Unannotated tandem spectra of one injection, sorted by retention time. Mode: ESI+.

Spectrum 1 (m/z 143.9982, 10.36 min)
(144.0019, 12%);(135.9899, 20%);(133.9964, 11%);(133.9755, 35%);(119.9599, 11%);(117.9815, 40%);(116.9704, 12%);(115.9652, 35%);(102.9709, 16%);(84.9616, 100%)

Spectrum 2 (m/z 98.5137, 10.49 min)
(97.0113, 51%);(96.1267, 5%);(96.0109, 100%);(90.9483, 8%);(87.0930, 11%);(87.0052, 35%);(86.0105, 10%)

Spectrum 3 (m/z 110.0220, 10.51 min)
(105.0238, 13%);(99.9590, 4%);(97.0122, 11%);(96.0105, 100%);(95.0139, 21%);(88.0058, 12%);(87.0052, 64%);(86.0053, 11%)

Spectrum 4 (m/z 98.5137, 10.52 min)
(97.0087, 5%);(96.0122, 39%);(95.0175, 7%);(88.9554, 5%);(87.0061, 100%);(86.0085, 6%);(78.0012, 4%)

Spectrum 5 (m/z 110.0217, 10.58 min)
(105.0191, 5%);(99.9484, 14%);(98.0148, 5%);(96.1095, 4%);(96.0105, 98%);(95.0121, 5%);(90.9481, 8%);(87.0062, 100%);(86.0063, 14%);(78.0008, 11%)

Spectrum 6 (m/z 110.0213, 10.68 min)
(106.0877, 3%);(103.1301, 3%);(99.9497, 5%);(98.0161, 8%);(97.0105, 12%);(96.1033, 7%);(96.0110, 100%);(95.0122, 5%);(90.9470, 8%);(87.0056, 68%)

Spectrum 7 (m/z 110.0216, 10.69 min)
(110.0198, 5%);(105.0164, 6%);(101.0206, 2%);(99.0138, 3%);(97.0100, 5%);(96.0105, 94%);(95.0125, 6%);(90.9072, 3%);(87.0062, 100%);(86.0085, 17%)

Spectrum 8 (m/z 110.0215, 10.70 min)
(105.9409, 6%);(105.0185, 51%);(99.0000, 5%);(97.0118, 37%);(96.0132, 54%);(90.9482, 18%);(88.0112, 26%);(87.0061, 100%);(86.0089, 64%)

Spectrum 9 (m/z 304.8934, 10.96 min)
(280.8720, 47%);(276.8978, 40%);(263.9055, 75%);(253.8838, 84%);(251.8847, 32%);(241.8782, 27%);(226.8954, 100%);(213.8825, 60%);(197.8953, 29%);(179.8812, 38%)

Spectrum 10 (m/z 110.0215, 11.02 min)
(108.0051, 17%);(99.9469, 6%);(96.0108, 54%);(87.0054, 100%);(86.0079, 43%);(78.0032, 9%);(77.0046, 15%)

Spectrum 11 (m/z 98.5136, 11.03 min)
(96.0109, 100%);(95.0130, 11%);(90.9484, 11%);(87.0695, 7%);(87.0063, 47%);(86.9282, 4%)

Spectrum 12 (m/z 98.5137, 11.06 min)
(96.0969, 4%);(96.0118, 90%);(87.0934, 18%);(87.0058, 100%);(74.9570, 14%)

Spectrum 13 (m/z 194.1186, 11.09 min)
(194.1189, 100%);(170.9730, 13%);(164.9817, 13%);(135.1644, 16%);(135.0440, 66%);(134.9688, 14%);(118.9430, 13%);(117.0313, 12%);(107.0507, 15%);(79.0576, 11%)

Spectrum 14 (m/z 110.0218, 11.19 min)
(103.9605, 10%);(98.0165, 12%);(97.9557, 10%);(96.0110, 100%);(95.0153, 10%);(94.9791, 10%);(88.0071, 10%);(87.0069, 79%);(86.0091, 13%);(78.0095, 14%)

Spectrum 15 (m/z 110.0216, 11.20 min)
(105.0162, 11%);(99.0148, 4%);(97.0138, 5%);(97.0009, 5%);(96.0110, 100%);(95.0138, 24%);(90.9513, 5%);(87.0063, 54%);(86.9072, 6%);(86.0091, 17%)

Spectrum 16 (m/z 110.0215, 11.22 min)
(110.0233, 14%);(105.0166, 12%);(104.0164, 5%);(99.9469, 5%);(99.0145, 6%);(96.0107, 81%);(95.0112, 10%);(90.9460, 4%);(87.0060, 100%);(86.0102, 7%)

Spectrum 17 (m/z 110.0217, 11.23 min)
(105.0159, 5%);(99.0158, 11%);(98.0129, 6%);(96.0112, 85%);(95.9225, 4%);(92.1048, 3%);(87.0058, 100%);(86.0095, 14%);(82.9988, 9%);(78.0027, 16%)

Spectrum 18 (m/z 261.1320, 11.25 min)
(261.1303, 100%);(240.9146, 15%);(220.8814, 17%);(218.9953, 13%);(214.9355, 14%);(209.8830, 12%);(204.8839, 12%);(186.9307, 11%);(154.0651, 18%);(105.0344, 11%)

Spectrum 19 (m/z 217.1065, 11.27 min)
(217.1067, 100%);(174.1049, 7%);(154.9848, 7%);(151.9392, 21%);(132.0859, 11%);(129.9776, 8%);(128.9544, 14%);(117.9740, 9%);(98.9889, 7%);(97.9702, 6%)

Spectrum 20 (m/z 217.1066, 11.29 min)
(217.1062, 100%);(200.9400, 6%);(176.9820, 11%);(175.9807, 8%);(175.1286, 14%);(151.9607, 6%);(147.9484, 7%);(131.9818, 6%);(92.9049, 9%);(82.0794, 9%)

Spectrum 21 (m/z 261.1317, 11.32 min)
(261.1317, 100%);(254.8932, 9%);(219.1381, 12%);(169.0370, 9%);(143.0002, 9%);(130.0840, 9%);(125.9875, 11%);(102.9684, 11%);(83.0901, 13%);(83.0587, 11%)

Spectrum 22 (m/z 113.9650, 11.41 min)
(113.9649, 80%);(108.9595, 48%);(100.9444, 9%);(90.9491, 100%);(89.9636, 10%);(74.9428, 11%)

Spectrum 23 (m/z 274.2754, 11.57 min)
(274.2766, 100%);(272.2826, 11%);(226.8940, 8%);(217.8701, 11%);(185.1181, 8%);(181.0247, 12%);(180.0922, 7%);(123.0788, 3%);(102.0948, 6%)

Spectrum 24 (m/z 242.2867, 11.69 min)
(242.2851, 100%);(219.1931, 3%);(135.0807, 5%);(99.1189, 8%);(85.1028, 12%)

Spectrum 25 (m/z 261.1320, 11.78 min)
(261.1327, 100%);(259.1201, 5%);(241.2736, 9%);(231.9086, 9%);(188.1078, 7%);(176.0872, 6%);(168.0997, 7%);(87.0439, 10%)

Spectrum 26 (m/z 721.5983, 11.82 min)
(721.5964, 100%);(659.8464, 2%);(577.5228, 6%);(326.1212, 3%);(312.3017, 3%);(311.3054, 2%);(283.2654, 2%);(184.0751, 5%);(131.0817, 2%);(87.0990, 2%)

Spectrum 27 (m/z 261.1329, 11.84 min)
(261.1326, 100%);(259.1115, 8%);(175.0660, 8%);(113.9639, 12%);(97.1021, 11%)

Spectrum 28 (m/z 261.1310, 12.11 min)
(261.1294, 100%);(259.1139, 7%);(259.0880, 6%);(231.2084, 9%);(208.8878, 9%);(85.1027, 13%)

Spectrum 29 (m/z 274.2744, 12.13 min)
(212.2403, 66%);(88.0788, 100%)

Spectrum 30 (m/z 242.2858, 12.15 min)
(242.2863, 100%);(202.2246, 11%);(120.8986, 5%);(113.0630, 8%)

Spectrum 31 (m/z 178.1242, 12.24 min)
(178.1257, 100%);(137.1094, 17%);(119.0490, 13%);(91.0526, 14%);(81.0499, 19%)

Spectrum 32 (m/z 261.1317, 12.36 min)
(261.1330, 100%);(259.1155, 15%);(245.9689, 5%);(243.1971, 11%);(226.0125, 5%);(225.9456, 15%);(221.2048, 6%);(150.1297, 10%)

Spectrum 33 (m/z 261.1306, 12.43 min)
(261.1324, 100%);(244.0875, 4%);(231.8952, 8%);(210.9243, 4%)

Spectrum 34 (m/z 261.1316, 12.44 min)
(261.1328, 100%);(259.1109, 15%);(254.9376, 6%);(247.1959, 8%);(193.1425, 11%);(158.0756, 5%)

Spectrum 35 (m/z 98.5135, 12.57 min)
(96.0122, 83%);(87.0305, 18%);(87.0056, 100%);(78.0004, 15%)

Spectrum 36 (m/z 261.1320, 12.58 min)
(261.1333, 100%);(259.1150, 8%);(238.2236, 16%);(226.8804, 13%);(208.8729, 14%);(186.9408, 8%);(154.9328, 10%);(136.9199, 11%);(121.0495, 7%)

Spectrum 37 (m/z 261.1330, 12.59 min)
(261.1295, 100%);(226.8973, 11%);(223.1512, 12%);(218.8704, 8%);(194.0125, 7%);(191.9826, 15%);(178.1353, 12%);(178.0693, 8%);(146.0514, 7%);(102.0900, 7%)

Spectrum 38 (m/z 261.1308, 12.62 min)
(261.1323, 100%);(252.9155, 10%);(249.9097, 11%);(236.8785, 24%);(209.8851, 10%);(176.0889, 13%);(168.9206, 9%);(132.0682, 14%);(113.9618, 10%);(97.9742, 10%)

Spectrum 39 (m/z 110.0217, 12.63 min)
(105.0979, 6%);(98.0147, 8%);(96.0111, 100%);(95.0156, 29%);(87.1225, 16%);(87.0057, 49%);(78.0023, 10%)

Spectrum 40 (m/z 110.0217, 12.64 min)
(108.1380, 6%);(99.0145, 25%);(96.0122, 100%);(87.0680, 8%);(87.0081, 74%);(86.0089, 23%)

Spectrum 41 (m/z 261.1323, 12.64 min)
(261.1311, 100%);(249.9112, 8%);(227.1162, 8%);(208.8705, 6%);(203.0709, 7%);(201.8603, 5%);(150.9656, 9%);(131.9683, 8%);(128.1030, 4%);(103.0530, 5%)

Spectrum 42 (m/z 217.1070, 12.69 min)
(217.1057, 100%);(203.9330, 9%);(199.1324, 9%);(174.9748, 12%);(163.9866, 11%);(146.9657, 9%);(128.9254, 10%);(126.9752, 8%);(92.8994, 11%)

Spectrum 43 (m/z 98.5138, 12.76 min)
(96.0095, 90%);(95.0141, 11%);(88.0063, 11%);(87.0057, 100%);(86.0072, 34%)

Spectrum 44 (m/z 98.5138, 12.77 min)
(97.0121, 36%);(96.0112, 100%);(95.9858, 10%);(95.0501, 5%);(95.0109, 12%);(94.9433, 9%);(90.0136, 10%);(88.0053, 17%);(87.0060, 46%);(86.0100, 18%)

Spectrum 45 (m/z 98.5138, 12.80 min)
(97.0112, 100%);(96.0117, 73%);(95.0134, 35%);(90.9525, 16%);(88.0072, 38%);(87.0052, 89%);(86.9677, 17%)

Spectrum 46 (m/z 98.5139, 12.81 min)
(97.0117, 100%);(96.0119, 88%);(95.9953, 13%);(87.0060, 87%);(86.0079, 22%);(78.0021, 7%);(74.9550, 6%)

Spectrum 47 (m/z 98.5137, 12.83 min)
(97.0096, 29%);(96.0093, 53%);(95.0141, 17%);(94.9364, 4%);(88.0093, 10%);(87.0058, 100%);(86.0072, 17%)

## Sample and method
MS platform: maXis
Run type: blank
Method: RP C18 LC-MS/MS positive, maXis qTOF
Project: AMG 500 antibiotics 09222016
